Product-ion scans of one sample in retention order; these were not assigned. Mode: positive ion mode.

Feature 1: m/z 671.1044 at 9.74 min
m/z,Relative
117.0866,542
363.1909,663
380.2317,715
389.2403,686
425.7523,532
438.2729,547
447.2818,749
505.3184,652
648.7485,999
649.0798,853

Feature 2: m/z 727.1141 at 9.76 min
m/z,Relative
117.0841,12
133.0806,18
157.1162,12
395.2285,12
425.2448,13
447.2689,12
678.7510,21
681.4164,13
695.4250,15
727.1140,999

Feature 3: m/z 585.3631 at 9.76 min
m/z,Relative
299.1700,23
389.2292,28
409.2451,20
431.2674,27
433.2521,20
447.2758,25
491.3001,23
505.3126,26
583.8429,38
585.3627,999

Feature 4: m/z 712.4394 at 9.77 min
m/z,Relative
117.0850,44
133.0821,33
663.3986,32
664.0778,34
709.4222,26
709.7415,23
710.0730,25
710.1925,29
710.4377,37
712.4383,999

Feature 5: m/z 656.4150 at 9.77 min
m/z,Relative
117.0845,577
175.1240,584
377.1969,472
389.2308,507
432.2460,742
447.2696,999
461.2667,529
490.2892,471
505.3102,581
519.3066,520

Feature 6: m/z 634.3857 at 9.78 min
m/z,Relative
87.0390,22
157.1096,21
391.2040,23
405.2200,23
447.2647,29
621.3733,27
631.6141,74
631.8698,28
632.1262,31
634.3856,999

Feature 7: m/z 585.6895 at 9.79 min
m/z,Relative
97.0562,27
325.1854,26
389.2247,37
402.2322,30
447.2633,30
505.3008,31
563.3371,24
583.8420,23
584.0809,26
585.6881,999

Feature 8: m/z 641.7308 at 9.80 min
m/z,Relative
117.0831,999
175.1235,565
186.1122,567
371.2122,556
389.2239,918
410.2291,881
439.2497,891
447.2641,717
468.2668,709
505.2997,750

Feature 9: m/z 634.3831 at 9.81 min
m/z,Relative
117.0824,23
389.2260,27
446.2563,21
447.2623,39
505.2985,22
563.3366,21
621.3753,25
631.6166,20
631.8712,24
634.3835,999

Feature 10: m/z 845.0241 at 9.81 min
m/z,Relative
186.1126,18
447.2617,25
505.2992,15
621.3751,15
790.1358,26
790.4631,25
790.8011,19
842.1894,20
843.5121,37
845.0262,999

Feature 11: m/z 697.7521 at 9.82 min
m/z,Relative
87.0374,19
99.0744,15
115.0662,17
395.2238,16
419.2316,19
447.2606,16
453.2616,21
649.0519,18
695.3992,15
697.7517,999

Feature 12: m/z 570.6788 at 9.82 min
m/z,Relative
117.0827,19
331.1872,23
351.2042,21
371.2144,21
389.2243,43
447.2624,29
467.2738,48
505.2947,36
563.3433,38
570.6774,999

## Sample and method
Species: Mus musculus
Mass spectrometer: maXis
Time: d2 before treamtent
Treatment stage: Pre-treatment
Method: C18 reverse phase, positive ESI LC-MS/MS
Treatment: drinking water only (control)
Material: feces
Repository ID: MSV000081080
